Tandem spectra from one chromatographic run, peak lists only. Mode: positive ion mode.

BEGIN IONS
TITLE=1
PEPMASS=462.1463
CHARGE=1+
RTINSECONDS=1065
268.2311 880
344.1661 29
358.2320 35
369.2811 39
390.2487 40
399.2913 100
402.2200 60
405.1675 35
406.2814 52
418.3693 36
419.2585 65
420.2100 29
426.2083 28
434.3233 85
440.8185 32
443.4701 87
444.4062 432
445.1237 999
END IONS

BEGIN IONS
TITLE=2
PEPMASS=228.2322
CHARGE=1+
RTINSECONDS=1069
88.1187 415
142.1690 135
144.1909 129
155.1297 315
169.1536 534
170.1833 171
186.1642 606
188.0007 135
193.2361 156
194.9760 456
200.1487 75
210.2159 878
211.2499 999
END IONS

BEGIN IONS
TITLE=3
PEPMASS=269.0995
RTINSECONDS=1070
123.0796 24
163.1972 37
165.1001 41
197.2069 28
199.1806 34
207.0987 30
209.1697 58
210.2356 23
219.1702 26
223.2635 69
227.1899 74
233.2163 289
237.2102 125
239.1910 24
241.1742 30
250.1959 30
251.1652 999
252.0751 60
END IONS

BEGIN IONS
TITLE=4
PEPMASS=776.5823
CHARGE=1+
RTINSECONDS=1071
183.9396 594
591.6464 999
595.3768 192
614.3868 136
615.2740 155
635.3575 211
674.1448 133
704.7457 129
716.2954 171
718.7513 119
720.7865 195
748.8750 253
750.1877 134
753.0801 122
758.5184 322
759.5901 364
770.7778 114
773.6077 117
END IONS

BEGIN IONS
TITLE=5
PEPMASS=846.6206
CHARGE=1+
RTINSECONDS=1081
342.2706 103
564.3090 232
580.1458 109
618.1734 283
661.5854 999
663.4344 89
692.8616 122
745.7463 181
759.5892 501
761.8578 235
785.4226 189
786.6288 246
787.6270 299
803.3872 113
818.7358 112
819.8484 110
828.4908 484
829.1533 249
END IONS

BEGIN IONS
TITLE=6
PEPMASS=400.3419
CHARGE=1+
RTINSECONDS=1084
199.1424 33
239.2904 103
299.2112 81
300.1736 151
311.3452 51
341.2936 999
382.2792 98
383.2527 49
END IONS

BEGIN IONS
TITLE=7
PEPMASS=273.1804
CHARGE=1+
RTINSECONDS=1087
111.0441 5
116.9678 11
179.1052 7
241.0613 25
255.1361 5
255.1748 32
255.2109 6
273.1803 999
END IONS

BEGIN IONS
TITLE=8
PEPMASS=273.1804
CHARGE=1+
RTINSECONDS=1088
96.9873 228
147.0770 96
152.0607 151
161.1773 171
187.1536 98
207.1064 65
210.8279 125
213.0992 70
227.1463 158
229.1153 162
231.1665 316
238.2120 54
243.2959 69
244.0499 111
245.1775 457
255.1459 999
256.3205 215
END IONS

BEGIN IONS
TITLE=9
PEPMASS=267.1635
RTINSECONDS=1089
95.0855 10
98.9842 18
109.1014 7
123.0802 6
123.1169 6
147.0439 15
169.0858 11
179.0345 9
209.9137 9
224.9786 238
227.9252 88
237.9206 23
267.1628 999
END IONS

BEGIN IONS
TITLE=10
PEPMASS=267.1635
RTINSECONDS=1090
112.9487 29
123.0903 116
137.1302 36
147.0280 29
155.0794 88
169.1625 87
179.1722 54
185.0829 30
203.2438 62
207.2104 79
211.1212 201
221.1689 86
223.1176 58
225.1118 37
231.2477 127
235.2167 53
239.2931 86
249.1766 999
END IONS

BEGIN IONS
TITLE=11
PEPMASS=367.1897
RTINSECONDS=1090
109.1010 32
135.1169 27
158.9947 114
170.9944 51
173.0106 165
174.9889 31
181.0516 40
185.0102 53
187.0262 55
268.9780 35
281.1422 42
285.1355 999
303.1462 508
321.1561 59
326.1608 46
347.0596 39
349.0768 103
365.0679 28
END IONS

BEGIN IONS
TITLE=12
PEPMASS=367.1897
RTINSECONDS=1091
308.9675 263
326.0930 999
340.0149 112
349.0556 122
350.1277 34
END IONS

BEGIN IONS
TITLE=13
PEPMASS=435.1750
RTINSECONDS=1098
183.0037 43
207.0174 20
208.0901 35
208.9811 42
210.9473 120
212.9458 32
229.0085 568
320.8729 326
322.8606 999
323.6958 22
324.8371 334
377.3141 25
379.1016 475
417.2199 152
433.2601 129
END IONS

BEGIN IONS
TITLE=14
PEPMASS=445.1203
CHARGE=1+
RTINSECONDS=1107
207.1290 39
234.2811 36
239.0471 39
311.2681 39
312.9648 37
325.1905 223
331.1085 35
340.9207 92
342.2243 49
353.2126 36
385.1766 125
389.2039 48
417.3775 40
426.4430 84
427.2936 504
428.2176 321
429.0616 999
436.7857 95
END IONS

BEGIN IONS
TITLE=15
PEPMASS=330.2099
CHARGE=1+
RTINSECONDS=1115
85.1174 267
141.0787 192
190.0144 231
197.1703 87
203.0533 77
210.0928 116
227.0635 121
252.0683 80
254.0226 360
255.0331 129
256.1934 138
266.9668 273
269.2400 121
270.2638 999
271.1375 203
289.1438 178
312.2010 827
313.1958 607
END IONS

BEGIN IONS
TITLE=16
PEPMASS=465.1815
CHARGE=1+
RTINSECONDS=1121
213.0130 230
258.9902 999
387.2271 159
405.3916 26
409.1509 502
429.1154 30
433.1331 198
446.3904 66
447.2976 117
448.1229 43
END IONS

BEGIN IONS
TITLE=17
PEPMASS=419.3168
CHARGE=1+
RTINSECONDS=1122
127.1425 579
149.0409 146
265.1997 64
274.2339 84
275.1499 999
293.1333 442
307.1584 44
356.2982 49
359.2309 111
361.1734 48
363.2968 45
374.1620 70
377.2162 61
378.8403 38
387.3406 558
391.2097 42
401.2775 444
402.1314 153
END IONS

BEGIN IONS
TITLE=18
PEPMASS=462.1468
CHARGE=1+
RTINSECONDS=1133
207.0658 54
234.1033 59
299.9714 73
312.1407 63
322.1682 78
341.2829 68
388.2529 55
399.2766 140
402.1830 78
406.3299 61
416.1223 68
418.1364 87
419.3598 405
421.0778 103
434.1378 88
443.4771 212
444.4611 555
445.1874 999
END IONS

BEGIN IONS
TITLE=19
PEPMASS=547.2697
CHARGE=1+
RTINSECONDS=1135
319.1722 74
411.2070 64
425.3088 65
429.2565 65
487.2224 237
489.2457 194
490.3237 108
491.2011 495
492.7547 72
503.2225 89
504.3235 119
505.4073 111
511.1497 70
512.2480 71
520.1688 64
528.6525 69
529.3242 988
530.3715 999
END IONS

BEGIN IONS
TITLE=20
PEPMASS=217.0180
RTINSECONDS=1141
111.0716 38
115.0375 69
123.0945 70
129.0525 85
133.1074 25
155.0688 440
157.0471 999
158.0302 193
173.1589 568
175.1310 176
175.9860 653
180.9651 75
189.0732 165
199.0690 820
211.0319 31
END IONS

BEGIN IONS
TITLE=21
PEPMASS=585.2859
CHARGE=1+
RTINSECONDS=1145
97.0761 999
177.9286 69
247.1595 53
255.9104 76
289.1603 65
318.1959 68
327.7667 68
350.1609 70
442.8056 68
520.0696 69
END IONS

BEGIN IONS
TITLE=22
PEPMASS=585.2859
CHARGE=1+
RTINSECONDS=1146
371.3589 222
497.7629 207
513.3484 121
522.9148 151
523.7423 111
525.1790 457
527.2073 112
528.2452 109
529.4598 124
540.3549 111
549.3324 129
550.4646 137
555.6431 127
567.3563 999
568.4542 702
569.6996 90
576.3075 153
577.0197 156
END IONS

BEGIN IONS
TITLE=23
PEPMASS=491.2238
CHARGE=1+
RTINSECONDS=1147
117.0101 245
147.0204 236
148.0244 70
149.0249 55
165.0308 73
184.0732 93
283.2630 544
284.2661 165
321.0278 171
322.0322 285
323.0337 362
349.0894 64
377.0906 119
378.0946 497
379.0966 809
434.1556 244
435.1589 938
491.2198 999
END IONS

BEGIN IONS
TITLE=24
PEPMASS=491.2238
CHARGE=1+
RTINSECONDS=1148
283.1958 159
312.1839 25
378.0090 194
379.1063 216
428.2905 30
430.8941 54
432.4777 24
433.5098 72
434.2780 290
435.1611 999
435.8359 69
447.2593 28
448.1554 23
448.9210 23
460.7369 34
473.2762 64
475.0237 94
482.5129 31
END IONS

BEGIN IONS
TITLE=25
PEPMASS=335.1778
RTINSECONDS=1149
159.0100 23
205.1003 42
209.9670 21
221.2416 49
223.0570 176
243.1511 478
250.1962 25
253.3009 26
271.2543 264
277.1544 233
279.0882 999
281.1994 69
283.1600 75
291.1641 67
298.9817 40
305.2296 66
317.1682 125
318.0748 39
END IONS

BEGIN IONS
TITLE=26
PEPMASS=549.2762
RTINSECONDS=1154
184.1057 181
399.2426 90
429.1875 133
433.2720 173
434.2498 98
443.4292 93
444.2791 271
462.3105 239
467.3602 81
489.1502 349
491.1625 184
493.2559 168
513.2562 162
518.8012 84
530.6088 311
531.3428 999
532.4306 359
540.7246 268
END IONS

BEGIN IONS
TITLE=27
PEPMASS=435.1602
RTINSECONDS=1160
98.9842 597
147.1169 18
148.1198 16
183.0417 24
208.9528 73
210.9499 210
212.9466 71
224.9781 70
229.0025 30
244.9972 36
246.0007 29
247.0016 43
322.0313 17
322.9159 38
323.0338 43
378.0951 23
379.0972 88
435.1586 999
END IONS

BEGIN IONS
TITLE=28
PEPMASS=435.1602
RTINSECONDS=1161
208.9963 33
210.9177 105
212.8963 34
228.9659 75
280.0927 33
281.1752 79
320.9301 283
322.0494 68
322.9125 999
323.9197 42
324.8949 304
335.2140 70
337.2430 197
376.9292 57
378.1013 259
379.1012 920
399.3133 38
417.2953 154
END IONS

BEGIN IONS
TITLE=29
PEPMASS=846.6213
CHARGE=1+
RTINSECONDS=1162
521.9828 38
562.3842 59
564.3723 163
603.7222 37
605.5626 44
639.7413 56
660.8599 115
661.6796 999
679.5870 112
748.7029 108
759.6611 68
761.6951 38
773.9502 41
787.6943 144
802.3652 48
828.8079 200
829.8384 86
830.4592 49
END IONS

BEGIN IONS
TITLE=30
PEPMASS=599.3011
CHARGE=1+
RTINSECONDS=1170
283.2764 188
284.2113 127
355.3217 161
371.3011 231
383.2633 122
446.9856 148
455.6726 151
484.7905 170
513.9850 420
526.5016 335
538.2013 229
539.0820 283
540.1906 156
556.5087 292
572.7211 121
581.1149 999
582.1584 331
590.5060 285
END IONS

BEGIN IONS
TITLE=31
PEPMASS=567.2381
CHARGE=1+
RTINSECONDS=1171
183.9672 585
185.1315 120
385.3860 160
429.3099 337
451.9455 117
490.6543 119
507.1779 306
508.2650 230
509.3681 402
522.9457 343
531.2494 280
532.3995 210
548.7822 516
549.4575 999
550.3736 281
551.1280 171
558.4530 114
559.4944 149
END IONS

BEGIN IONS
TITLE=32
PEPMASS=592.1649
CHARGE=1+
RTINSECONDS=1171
95.0862 30
97.1012 31
104.1070 71
109.1012 27
133.0863 26
184.0728 51
333.0271 26
417.1223 22
418.8604 21
479.0441 392
495.0752 999
513.0850 357
559.4943 21
571.6428 24
END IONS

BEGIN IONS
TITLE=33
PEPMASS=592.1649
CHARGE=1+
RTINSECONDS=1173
364.1497 49
399.1392 47
451.2561 41
495.0559 118
505.3180 48
515.4243 39
516.3105 38
531.5906 48
532.2023 182
534.3690 75
536.1769 215
546.2416 42
547.4936 34
551.0977 999
573.3263 133
574.4156 498
575.4720 258
583.8454 153
END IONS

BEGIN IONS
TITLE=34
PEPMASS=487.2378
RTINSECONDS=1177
217.0586 52
235.0785 523
281.0720 999
431.2160 112
END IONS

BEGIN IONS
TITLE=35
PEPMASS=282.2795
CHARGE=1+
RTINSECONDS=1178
81.0746 18
137.0509 27
149.1161 37
167.1970 22
169.0402 23
187.2038 26
211.2125 91
219.2454 35
222.2424 21
224.1133 24
226.2085 21
236.1660 28
245.2317 25
247.1804 176
252.2692 251
264.2315 251
265.1716 398
282.2759 999
END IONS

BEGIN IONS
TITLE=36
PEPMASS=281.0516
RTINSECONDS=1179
109.0297 26
128.0516 30
142.1727 26
147.0580 25
149.1452 46
163.0696 26
165.1393 51
170.2130 54
179.2251 64
198.1691 32
199.1090 25
221.1016 40
222.9748 27
239.3020 40
245.1594 438
246.1384 183
263.2023 999
264.2882 343
END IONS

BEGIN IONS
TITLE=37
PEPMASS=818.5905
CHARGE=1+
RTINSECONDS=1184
183.9879 140
536.2787 142
547.5696 127
564.2773 158
574.3981 110
633.7020 999
635.0966 237
720.6000 265
731.5673 334
738.7010 123
744.8348 128
759.7297 293
762.3409 229
774.6097 186
782.3119 116
786.5831 184
800.5021 399
801.6201 246
END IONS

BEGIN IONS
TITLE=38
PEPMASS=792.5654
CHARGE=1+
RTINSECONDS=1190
353.2994 105
461.1838 130
515.5583 120
605.6349 192
606.7301 358
607.7410 999
613.4863 130
630.4460 154
680.6636 118
690.1345 245
694.4917 495
705.3879 383
729.3826 130
733.5872 138
746.3120 150
770.7159 180
774.4832 415
775.3765 660
END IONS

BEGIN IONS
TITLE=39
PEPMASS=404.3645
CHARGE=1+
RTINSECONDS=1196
283.2628 283
284.2663 589
285.2692 999
404.3630 127
END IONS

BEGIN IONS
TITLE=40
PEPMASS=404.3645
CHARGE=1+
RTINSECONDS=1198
283.2584 442
284.2481 779
285.2561 999
386.0673 26
END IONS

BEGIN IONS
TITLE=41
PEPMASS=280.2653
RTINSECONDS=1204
142.1288 20
165.1835 38
184.2031 28
221.0244 26
245.1851 412
262.2025 57
263.2176 999
END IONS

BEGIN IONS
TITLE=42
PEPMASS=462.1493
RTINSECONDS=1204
128.8295 36
131.1115 30
177.7864 37
272.2083 58
341.0165 79
359.0286 84
401.2325 81
406.1258 180
413.1675 43
418.2409 174
419.2469 999
429.0903 46
453.9702 48
458.0017 40
462.1535 67
END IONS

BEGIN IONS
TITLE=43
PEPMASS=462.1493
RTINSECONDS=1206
241.1682 42
242.2527 66
257.0428 236
272.3161 52
354.3388 50
401.1771 560
401.9963 91
403.4376 40
404.3987 67
405.2422 90
406.1757 253
417.2898 141
418.2515 852
419.3222 999
421.0697 50
444.3436 287
445.1290 790
453.0653 67
END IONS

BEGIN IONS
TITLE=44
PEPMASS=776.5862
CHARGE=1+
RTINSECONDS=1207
183.9352 445
294.1555 67
331.2155 80
438.3074 88
455.5274 127
525.1373 74
591.6233 999
615.0608 66
652.9886 108
688.3081 104
714.6299 149
715.2710 82
716.6536 99
744.7744 80
756.1052 138
757.6750 67
758.4393 197
759.4686 339
END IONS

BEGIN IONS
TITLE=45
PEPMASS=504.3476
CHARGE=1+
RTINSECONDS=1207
104.1069 389
108.0442 48
445.2682 999
504.3415 112
END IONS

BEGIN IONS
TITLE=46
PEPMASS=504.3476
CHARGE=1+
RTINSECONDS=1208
445.2574 999
445.9657 53
486.3766 78
487.3286 323
495.9722 43
END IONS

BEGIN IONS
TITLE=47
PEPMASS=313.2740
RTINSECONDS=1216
149.1732 135
183.1311 300
193.1118 629
201.1032 271
205.0414 793
211.2648 332
213.1556 143
239.2917 262
241.2221 118
250.1655 92
253.1908 496
271.2747 148
277.2471 94
281.1914 457
283.2838 176
285.2288 96
295.1959 999
296.3492 123
END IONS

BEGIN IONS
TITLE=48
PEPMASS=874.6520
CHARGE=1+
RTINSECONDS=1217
491.0983 67
492.0947 75
575.6661 104
590.3258 65
592.4200 64
603.5901 76
687.5618 57
688.4694 72
689.6847 999
754.7225 58
773.5421 56
787.5887 256
789.3890 74
830.1409 73
844.1638 90
846.3522 60
856.5023 369
857.5304 141
END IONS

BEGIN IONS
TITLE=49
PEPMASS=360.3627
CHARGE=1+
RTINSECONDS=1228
119.0881 118
240.2541 192
242.2419 52
342.0912 7
360.3578 999
END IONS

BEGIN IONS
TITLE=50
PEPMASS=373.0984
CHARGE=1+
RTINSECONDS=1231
111.0441 28
187.0961 61
283.2626 999
284.2661 885
285.0092 36
286.0105 29
287.0065 187
357.0683 28
END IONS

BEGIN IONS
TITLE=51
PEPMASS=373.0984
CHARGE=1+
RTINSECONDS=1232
187.1505 31
283.2043 999
284.2414 303
355.2130 65
356.3499 29
357.1633 548
END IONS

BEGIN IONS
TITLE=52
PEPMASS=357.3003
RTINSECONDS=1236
115.0510 104
133.0626 50
245.1422 265
266.9869 275
268.0228 172
268.9284 999
270.0149 206
270.9975 55
286.9913 82
296.2207 310
297.1632 55
311.2413 40
313.0124 46
316.0297 41
325.2750 43
339.1169 259
340.2157 120
341.1391 105
END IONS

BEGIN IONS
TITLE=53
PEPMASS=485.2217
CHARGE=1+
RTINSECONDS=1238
215.0942 39
241.1308 128
271.1664 108
279.0801 28
335.1436 126
373.1487 41
429.1360 999
467.2476 49
END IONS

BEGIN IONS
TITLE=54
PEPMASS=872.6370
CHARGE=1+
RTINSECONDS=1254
505.3177 65
653.9462 57
654.5643 71
687.7811 999
753.7869 52
774.6943 66
785.5720 65
787.3712 144
793.1150 46
799.4395 52
808.5203 52
810.7858 53
813.4393 78
814.8397 48
836.5328 64
850.5464 46
854.6461 150
855.5073 163
END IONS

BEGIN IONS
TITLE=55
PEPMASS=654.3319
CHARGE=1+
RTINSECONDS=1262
341.0362 131
401.1404 147
422.1527 142
438.1316 157
467.4980 107
471.8843 151
484.8040 118
545.2157 182
571.8708 212
581.2031 134
583.5024 104
589.2376 164
596.5342 110
598.3358 999
611.4991 130
628.0223 165
636.3386 439
637.3980 851
END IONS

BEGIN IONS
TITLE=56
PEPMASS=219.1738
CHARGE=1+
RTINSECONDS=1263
141.1005 100
145.1270 999
163.1821 702
175.9398 365
183.1055 132
192.1119 261
201.1316 727
END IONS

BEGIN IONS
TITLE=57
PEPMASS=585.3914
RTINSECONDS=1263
133.0860 50
163.1118 45
164.1148 25
219.1743 834
220.1776 999
221.1806 408
END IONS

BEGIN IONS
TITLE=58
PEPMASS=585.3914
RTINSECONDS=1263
219.0774 873
220.0768 838
221.1740 597
311.3369 49
323.1533 42
324.2220 24
326.2139 24
371.1902 32
372.2469 32
455.0746 32
483.3789 31
512.2940 49
525.1830 47
528.4476 108
529.2795 142
567.3727 355
568.5339 999
576.4343 28
END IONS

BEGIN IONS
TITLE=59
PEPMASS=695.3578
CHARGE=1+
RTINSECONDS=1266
233.2689 241
305.0588 479
402.3587 303
414.1013 299
466.8225 222
476.8412 368
507.3422 415
524.3959 329
535.3622 216
597.4510 360
610.3911 999
635.3065 328
639.1610 309
660.6185 343
677.4521 945
678.4080 555
685.8920 480
686.9229 355
END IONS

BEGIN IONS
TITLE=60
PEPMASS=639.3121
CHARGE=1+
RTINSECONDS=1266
337.0232 31
338.0266 33
339.0287 25
393.0857 46
394.0894 86
395.0912 76
470.1202 25
471.1228 34
525.1771 26
526.1827 162
527.1857 333
582.2455 217
583.2482 999
639.3110 133
END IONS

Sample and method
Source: Homo sapiens
Instrument: LTQ Orbitrap Velos
Preparation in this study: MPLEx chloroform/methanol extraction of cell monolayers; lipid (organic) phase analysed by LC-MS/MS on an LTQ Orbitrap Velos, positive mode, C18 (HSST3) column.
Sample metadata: material: cultured lung cells, lipid extract; method: lipidomics LC-MS/MS, positive mode, C18 column, LTQ Orbitrap Velos; treatment: mock infection; strain: Calu-3; time: 0 h; extract: MPLEx chloroform/methanol, organic phase (lipids)
Title: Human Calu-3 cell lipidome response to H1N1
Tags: omics, lipidomics, H7N9
Repository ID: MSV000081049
